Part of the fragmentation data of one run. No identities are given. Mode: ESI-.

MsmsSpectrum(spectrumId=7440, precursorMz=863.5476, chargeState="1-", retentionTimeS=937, mass_to_charge=[213.0143, 61.0091, 266.8912, 393.0940, 382.2968, 118.8887], I=[100, 60, 38, 37, 36, 33])

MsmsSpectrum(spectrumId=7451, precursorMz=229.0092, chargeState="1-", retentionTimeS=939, mass_to_charge=[229.0091], I=[100])

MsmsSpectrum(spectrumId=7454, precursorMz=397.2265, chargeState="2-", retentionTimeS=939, mass_to_charge=[397.2279, 96.9588, 61.0089, 302.2337, 104.6838, 68.2559, 349.7035, 247.4868, 406.8189, 52.6654, 52.5314, 95.5324], I=[100, 53, 21, 19, 10, 10, 10, 10, 9, 9, 9, 9])

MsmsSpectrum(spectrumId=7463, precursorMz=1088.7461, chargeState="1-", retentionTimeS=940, mass_to_charge=[197.1291, 155.0817, 1088.7410, 302.2392, 256.2024, 143.1178, 186.1243, 101.0709, 893.6043, 1001.0617, 785.4409, 1075.5999, 711.0942], I=[100, 83, 81, 69, 68, 65, 64, 52, 48, 38, 35, 34, 31])

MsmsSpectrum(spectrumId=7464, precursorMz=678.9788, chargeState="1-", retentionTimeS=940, mass_to_charge=[166.9917, 314.9864, 678.9780, 217.0411, 417.0008], I=[100, 20, 18, 17, 5])

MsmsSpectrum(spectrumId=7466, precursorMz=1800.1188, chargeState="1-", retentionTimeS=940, mass_to_charge=[216.8900, 1295.8644, 1702.8760, 139.2443, 538.1215, 1638.0691, 310.0386, 188.4666, 329.5423, 278.6979], I=[100, 32, 30, 30, 29, 29, 27, 27, 26, 25])

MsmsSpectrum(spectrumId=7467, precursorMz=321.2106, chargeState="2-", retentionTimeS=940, mass_to_charge=[321.2105, 96.9590, 216.8945, 300.9907, 254.9868, 252.9903, 240.9899, 60.7368, 260.9973, 232.9829, 88.8524, 50.8422, 58.9183, 69.0106, 52.6063], I=[100, 42, 7, 7, 6, 4, 3, 3, 3, 3, 3, 2, 2, 2, 2])

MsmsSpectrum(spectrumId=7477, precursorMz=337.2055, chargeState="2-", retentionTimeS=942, mass_to_charge=[337.2068, 96.9590, 316.9809, 266.9872, 218.8339, 60.6586, 296.9963, 116.0220, 203.0538, 276.9937, 133.2140, 59.1965, 60.2207, 85.9227, 126.3067, 60.4332, 128.5036, 60.2440, 155.0835, 73.4430], I=[100, 30, 20, 9, 7, 5, 4, 4, 4, 4, 3, 3, 3, 3, 3, 3, 3, 3, 3, 3])

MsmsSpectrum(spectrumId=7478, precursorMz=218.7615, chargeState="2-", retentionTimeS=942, mass_to_charge=[198.9811, 198.9991, 178.9917, 170.9862, 132.9897, 61.0082, 190.9923, 61.0051, 56.0042, 178.8455, 63.7529, 175.3893, 58.0743, 63.7308, 210.0096, 75.3016, 55.5540], I=[100, 71, 61, 47, 43, 30, 27, 23, 19, 18, 18, 18, 17, 17, 17, 16, 16])

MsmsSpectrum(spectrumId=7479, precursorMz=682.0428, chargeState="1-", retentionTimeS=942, mass_to_charge=[453.0353, 682.0360, 61.0057, 213.0158, 167.8702, 368.7114, 73.9926, 241.8932, 105.9524], I=[100, 53, 44, 31, 28, 28, 27, 27, 26])

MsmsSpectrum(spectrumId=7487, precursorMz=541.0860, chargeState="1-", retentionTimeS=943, mass_to_charge=[497.0952, 213.0141, 195.0234, 144.9639, 257.0036, 156.0919, 71.0017, 366.3193, 314.1147], I=[100, 77, 11, 5, 4, 4, 4, 4, 3])

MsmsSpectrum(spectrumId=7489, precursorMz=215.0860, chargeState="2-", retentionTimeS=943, mass_to_charge=[194.9866, 166.9914, 128.9944, 61.0066, 195.0054, 125.8718, 182.8591, 116.9949, 209.8761, 157.8624], I=[100, 79, 52, 38, 31, 27, 23, 20, 20, 19])

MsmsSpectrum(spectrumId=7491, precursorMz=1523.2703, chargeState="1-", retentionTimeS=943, mass_to_charge=[302.1914, 710.7899, 166.5317, 212.0462, 222.4791, 135.0998], I=[100, 35, 29, 24, 23, 23])

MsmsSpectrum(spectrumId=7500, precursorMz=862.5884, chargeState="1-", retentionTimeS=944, mass_to_charge=[213.0144, 302.2333, 536.1738, 823.1480, 682.5598, 121.0206], I=[100, 95, 68, 66, 63, 56])

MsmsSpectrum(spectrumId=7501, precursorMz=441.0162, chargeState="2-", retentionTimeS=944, mass_to_charge=[441.0165, 215.3183, 96.9590, 60.8826, 215.2932, 276.3686, 78.9702, 136.5023, 55.8851, 100.9447, 65.1436, 60.5818, 203.8945], I=[100, 29, 17, 11, 8, 7, 6, 5, 5, 5, 5, 5, 5])

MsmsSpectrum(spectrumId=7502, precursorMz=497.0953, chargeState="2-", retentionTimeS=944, mass_to_charge=[213.0140, 497.0938, 215.2847, 215.3097, 60.8846, 257.0030, 171.9819, 195.0222, 81.6868, 248.5396, 152.0370, 144.5025, 57.9045, 86.8736], I=[100, 58, 25, 17, 16, 9, 9, 8, 6, 6, 6, 6, 6, 5])

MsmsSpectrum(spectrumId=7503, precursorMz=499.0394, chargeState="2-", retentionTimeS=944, mass_to_charge=[215.2879, 453.0320, 60.8832, 213.0134, 89.1792, 61.9854, 73.9992, 160.1527, 355.7583], I=[100, 97, 25, 23, 14, 14, 13, 13, 12])

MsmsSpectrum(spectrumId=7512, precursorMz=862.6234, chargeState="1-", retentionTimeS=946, mass_to_charge=[61.0065, 213.0140, 61.0025, 703.3959, 123.8451, 502.2423, 78.0344], I=[100, 93, 55, 51, 49, 47, 46])

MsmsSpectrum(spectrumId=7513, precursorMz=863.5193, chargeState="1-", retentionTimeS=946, mass_to_charge=[302.2437, 213.0140, 61.0153, 712.3746, 367.0190, 691.9819], I=[100, 84, 70, 53, 49, 45])

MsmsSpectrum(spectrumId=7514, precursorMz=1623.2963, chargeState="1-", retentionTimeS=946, mass_to_charge=[302.2349, 168.7896, 146.5495], I=[100, 55, 55])

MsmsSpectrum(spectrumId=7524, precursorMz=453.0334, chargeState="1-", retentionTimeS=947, mass_to_charge=[453.0357, 213.0148, 143.0103, 61.0086, 112.9842, 61.0055, 224.1072, 67.0195, 123.0835, 57.9417], I=[100, 65, 29, 12, 9, 8, 8, 8, 7, 7])

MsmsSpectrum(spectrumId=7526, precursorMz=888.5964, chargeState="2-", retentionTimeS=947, mass_to_charge=[227.2013, 217.9564, 774.4923, 888.5962, 217.9353, 702.7435, 1474.6401, 929.6906, 473.1086, 638.9092, 195.6170, 299.4709], I=[100, 45, 27, 24, 21, 21, 19, 18, 18, 17, 17, 16])

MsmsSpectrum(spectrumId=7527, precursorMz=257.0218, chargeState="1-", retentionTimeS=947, mass_to_charge=[213.0139, 216.9896, 236.9974, 217.9520, 228.9894, 197.0043, 221.8423, 83.0601, 52.9558], I=[100, 22, 18, 17, 12, 10, 10, 9, 8])

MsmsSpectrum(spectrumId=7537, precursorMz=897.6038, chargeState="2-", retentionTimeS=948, mass_to_charge=[227.2013, 1246.7784, 302.2390, 1770.5242, 899.6094], I=[100, 54, 53, 40, 34])

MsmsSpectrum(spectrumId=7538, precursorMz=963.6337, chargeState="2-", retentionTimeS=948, mass_to_charge=[210.0171, 227.2013, 1274.3263, 225.1880, 138.6570, 850.0380, 482.9580], I=[100, 86, 24, 23, 23, 22, 19])

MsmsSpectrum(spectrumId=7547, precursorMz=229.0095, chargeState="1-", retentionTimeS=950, mass_to_charge=[229.0091], I=[100])

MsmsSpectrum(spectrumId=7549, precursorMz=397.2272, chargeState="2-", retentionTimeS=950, mass_to_charge=[397.2272, 96.9591, 61.0078, 302.2369, 376.9863, 113.3816, 150.4210, 224.0197, 328.9845, 61.5601, 147.1787, 57.1676, 60.5090], I=[100, 50, 18, 15, 12, 10, 8, 8, 8, 8, 8, 8, 7])

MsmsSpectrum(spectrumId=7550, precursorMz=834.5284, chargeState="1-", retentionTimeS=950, mass_to_charge=[61.0081, 160.0597, 499.5986, 487.0797, 479.1080, 61.0263], I=[100, 54, 54, 51, 50, 45])

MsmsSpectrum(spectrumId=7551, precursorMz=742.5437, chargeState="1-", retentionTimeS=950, mass_to_charge=[279.2325, 61.0047, 314.5045, 104.5137, 107.0665], I=[100, 73, 40, 39, 37])

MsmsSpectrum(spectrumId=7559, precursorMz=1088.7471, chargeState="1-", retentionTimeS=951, mass_to_charge=[1088.7406, 197.1292, 893.6194, 143.1190, 155.0820, 508.3534, 737.5283, 256.2019, 257.1614, 932.6543, 891.6645, 225.1618, 115.0862], I=[100, 51, 42, 33, 32, 28, 22, 19, 17, 16, 14, 13, 12])

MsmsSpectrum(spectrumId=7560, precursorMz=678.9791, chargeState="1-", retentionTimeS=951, mass_to_charge=[166.9917, 314.9859, 678.9801, 217.0449, 217.0191, 302.1896, 191.1806, 81.0097, 126.9785], I=[100, 18, 14, 13, 5, 5, 4, 4, 4])

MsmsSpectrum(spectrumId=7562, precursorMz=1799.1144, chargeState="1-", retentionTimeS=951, mass_to_charge=[158.9249, 302.2408, 1799.0912, 1256.1279, 713.2899, 703.6932, 398.3574, 311.5187, 248.1994, 657.2588], I=[100, 94, 89, 55, 54, 52, 47, 47, 47, 46])

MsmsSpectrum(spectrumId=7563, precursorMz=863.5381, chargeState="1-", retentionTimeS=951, mass_to_charge=[61.0041, 213.0140, 435.0305, 461.4372], I=[100, 91, 56, 44])

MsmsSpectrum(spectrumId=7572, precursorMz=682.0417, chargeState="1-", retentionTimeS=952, mass_to_charge=[453.0325, 216.8969, 213.0137, 682.0351, 118.0675, 187.9923, 297.3119, 205.9709, 213.8647, 302.1925, 298.1607], I=[100, 90, 59, 28, 25, 24, 22, 22, 21, 21, 19])

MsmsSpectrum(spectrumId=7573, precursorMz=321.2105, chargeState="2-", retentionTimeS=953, mass_to_charge=[321.2101, 96.9590, 214.9446, 300.9920, 254.9858, 280.9834, 60.9637, 252.9898, 60.9606, 198.8299, 100.0308, 136.3566, 70.5101, 69.2580], I=[100, 49, 20, 7, 7, 6, 6, 6, 4, 3, 3, 3, 3, 3])

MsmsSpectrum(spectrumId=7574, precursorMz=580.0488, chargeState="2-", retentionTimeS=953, mass_to_charge=[580.0493, 217.2153, 60.7211, 367.0332, 216.0166, 77.7837, 469.9585, 308.4676, 123.5053, 532.0203, 399.0927, 206.3459, 60.7179, 56.2696], I=[100, 21, 10, 8, 5, 5, 5, 5, 5, 5, 5, 5, 5, 5])

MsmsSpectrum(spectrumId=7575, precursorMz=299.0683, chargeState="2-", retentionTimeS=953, mass_to_charge=[257.0214, 299.0678, 278.9848, 217.2151, 213.0138, 60.7197, 250.9933, 178.4449, 259.0004, 116.9946, 66.1542, 88.6077, 108.9542, 214.2721, 51.2854], I=[100, 50, 46, 11, 9, 6, 5, 5, 5, 5, 5, 4, 4, 4, 4])

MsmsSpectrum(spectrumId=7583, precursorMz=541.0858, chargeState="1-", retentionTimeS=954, mass_to_charge=[497.0962, 213.0140, 195.0235, 257.0033, 497.0179, 231.0246, 501.9105, 317.1955, 213.1876, 244.1824, 82.0110], I=[100, 76, 9, 7, 7, 5, 4, 4, 4, 3, 3])

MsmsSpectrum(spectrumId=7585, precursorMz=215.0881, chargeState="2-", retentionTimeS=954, mass_to_charge=[194.9871, 166.9920, 61.0063, 182.8566, 128.9945, 195.0059, 125.8725, 149.4718, 218.1185, 68.7403, 63.5974, 192.2883, 73.1553, 111.1145], I=[100, 51, 38, 35, 33, 31, 25, 23, 22, 19, 19, 19, 18, 17])

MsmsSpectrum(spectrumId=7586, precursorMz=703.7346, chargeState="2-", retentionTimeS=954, mass_to_charge=[61.0083, 703.7313, 302.2388, 124.0573, 589.8211, 67.9864, 54.7701, 215.8332], I=[100, 76, 64, 41, 39, 37, 33, 32])

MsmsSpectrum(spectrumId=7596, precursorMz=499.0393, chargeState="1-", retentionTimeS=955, mass_to_charge=[453.0322, 56.0588, 433.0316, 86.8718, 59.9896, 74.0509], I=[100, 15, 15, 14, 13, 13])

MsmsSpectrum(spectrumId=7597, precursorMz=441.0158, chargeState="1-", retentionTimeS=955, mass_to_charge=[441.0156, 96.9591, 352.9888, 63.0194, 130.0382, 51.0042], I=[100, 20, 7, 6, 6, 5])

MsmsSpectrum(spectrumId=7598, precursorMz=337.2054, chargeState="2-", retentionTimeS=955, mass_to_charge=[337.2057, 96.9590, 316.9863, 61.0074, 296.9960, 266.9868, 172.9433, 276.9891, 218.9483, 116.8578, 110.4095, 55.3802, 286.0672, 118.7374, 60.6813, 56.3473, 72.5589], I=[100, 35, 18, 8, 7, 7, 5, 4, 4, 4, 4, 4, 3, 3, 3, 3, 3])

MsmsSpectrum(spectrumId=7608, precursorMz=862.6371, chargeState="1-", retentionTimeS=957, mass_to_charge=[61.0108, 302.2399, 213.0156, 147.9376, 124.8309, 550.5128, 71.0639, 224.0132], I=[100, 67, 59, 48, 46, 44, 42, 41])

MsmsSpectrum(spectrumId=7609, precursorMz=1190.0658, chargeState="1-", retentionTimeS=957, mass_to_charge=[302.1897, 190.1611, 409.1748, 836.2141, 647.0362, 349.6907], I=[100, 49, 47, 47, 45, 43])

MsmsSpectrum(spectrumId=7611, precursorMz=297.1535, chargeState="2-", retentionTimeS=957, mass_to_charge=[297.1533, 183.0111, 256.9850, 276.9917, 217.2460, 217.2220, 228.9892, 184.0183, 248.9969, 60.7161, 65.9072, 183.1396, 277.4225, 117.6957, 123.3362, 68.3056], I=[100, 8, 7, 6, 4, 4, 3, 3, 3, 2, 2, 2, 2, 2, 2, 2])

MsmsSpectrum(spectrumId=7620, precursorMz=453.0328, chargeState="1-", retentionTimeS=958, mass_to_charge=[453.0335, 213.0140, 143.0110, 217.9604, 392.9757, 414.2603, 205.0717, 69.9088], I=[100, 53, 19, 13, 9, 8, 7, 6])

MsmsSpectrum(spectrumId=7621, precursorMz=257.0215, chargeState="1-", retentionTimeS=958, mass_to_charge=[213.0142, 257.0214, 216.9895, 61.0077, 228.9886, 221.8422, 230.0593, 206.1990], I=[100, 52, 40, 21, 11, 9, 9, 8])

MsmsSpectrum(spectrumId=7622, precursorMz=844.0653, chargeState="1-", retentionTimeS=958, mass_to_charge=[61.0077, 310.9879, 559.0967, 196.0881, 61.9515, 62.9231], I=[100, 73, 70, 60, 56, 52])

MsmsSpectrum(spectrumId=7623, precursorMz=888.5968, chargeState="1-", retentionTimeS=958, mass_to_charge=[78.9580, 227.2014, 416.6720, 115.9296, 524.5572, 86.9012, 176.0118, 348.3409, 559.2973, 265.0337], I=[100, 54, 30, 29, 27, 27, 27, 26, 26, 24])

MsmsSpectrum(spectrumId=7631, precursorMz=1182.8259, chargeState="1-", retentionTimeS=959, mass_to_charge=[413.3232, 260.4978, 358.1977, 263.5807, 95.9296], I=[100, 94, 91, 81, 77])

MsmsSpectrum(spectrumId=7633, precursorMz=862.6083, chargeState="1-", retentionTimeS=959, mass_to_charge=[61.0081, 213.0153, 703.1362, 417.0488, 487.0895, 114.9935], I=[100, 89, 51, 44, 39, 35])

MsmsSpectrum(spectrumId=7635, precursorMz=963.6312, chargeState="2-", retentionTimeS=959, mass_to_charge=[210.0171, 227.2020, 849.5306, 849.0345, 324.7041, 493.3118, 368.1251, 252.9944, 141.1250, 150.2232, 206.8450, 214.5322, 450.8012, 161.1626], I=[100, 83, 31, 29, 28, 25, 24, 23, 23, 22, 22, 22, 21, 20])

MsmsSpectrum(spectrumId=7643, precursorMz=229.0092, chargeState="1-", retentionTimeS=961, mass_to_charge=[229.0091], I=[100])

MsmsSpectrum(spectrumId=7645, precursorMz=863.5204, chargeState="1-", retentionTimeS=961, mass_to_charge=[213.0138, 61.0052, 61.0083, 368.8769, 278.3185], I=[100, 61, 48, 37, 34])

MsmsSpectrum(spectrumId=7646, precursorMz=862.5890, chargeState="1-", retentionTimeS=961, mass_to_charge=[213.0138, 302.1958, 357.3292], I=[100, 87, 51])

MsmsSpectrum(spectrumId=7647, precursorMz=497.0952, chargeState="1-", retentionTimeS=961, mass_to_charge=[213.0140, 497.0967, 195.0239, 171.9838, 231.0242, 388.4134, 445.9601, 429.9376, 289.7481, 214.0162, 64.9138, 205.2008, 59.0492, 68.0776], I=[100, 65, 14, 12, 10, 6, 6, 6, 6, 6, 6, 6, 6, 5])

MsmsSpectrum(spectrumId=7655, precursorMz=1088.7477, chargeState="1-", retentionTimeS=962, mass_to_charge=[197.1303, 1088.7496, 155.0820, 186.1247, 508.3499, 143.1183, 737.5281, 256.2034, 101.0710], I=[100, 68, 57, 37, 35, 35, 32, 26, 25])

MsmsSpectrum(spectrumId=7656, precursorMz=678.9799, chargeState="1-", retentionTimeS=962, mass_to_charge=[166.9919, 217.0339, 678.9771, 314.9867, 147.9836, 317.3933, 59.0861], I=[100, 17, 16, 15, 5, 4, 4])

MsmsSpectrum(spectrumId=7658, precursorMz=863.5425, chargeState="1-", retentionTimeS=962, mass_to_charge=[213.0140, 61.0129, 737.7329, 65.8953, 169.1071, 492.5359, 655.6151, 172.0109], I=[100, 58, 32, 31, 29, 29, 28, 27])

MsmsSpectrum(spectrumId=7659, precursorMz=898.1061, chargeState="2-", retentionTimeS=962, mass_to_charge=[227.2015, 679.4064, 158.9243, 679.9071, 199.1684, 210.7635, 240.6569, 159.1259], I=[100, 50, 40, 34, 33, 31, 30, 26])

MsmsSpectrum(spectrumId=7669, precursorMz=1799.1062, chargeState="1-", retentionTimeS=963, mass_to_charge=[158.9242, 302.1855, 497.9711, 203.2887, 477.7840, 716.6198, 348.4230], I=[100, 84, 52, 50, 50, 47, 47])

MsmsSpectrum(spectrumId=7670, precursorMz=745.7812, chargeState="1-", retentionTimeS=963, mass_to_charge=[61.0074, 460.3265, 668.6496, 92.9661, 622.1328, 305.8027, 100.9502, 209.8337, 286.9087, 150.0442, 72.9026], I=[100, 54, 50, 50, 49, 48, 47, 45, 42, 41, 40])

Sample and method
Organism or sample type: Mus musculus
Mass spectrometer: Thermo Q Exactive HF-X Orbitrap
Study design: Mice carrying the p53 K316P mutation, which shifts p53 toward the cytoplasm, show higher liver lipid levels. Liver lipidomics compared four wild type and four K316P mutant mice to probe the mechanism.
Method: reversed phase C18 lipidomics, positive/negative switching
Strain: C57BL/6J
Material: liver
Extract: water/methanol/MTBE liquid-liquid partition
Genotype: p53 K316P mutant
Project: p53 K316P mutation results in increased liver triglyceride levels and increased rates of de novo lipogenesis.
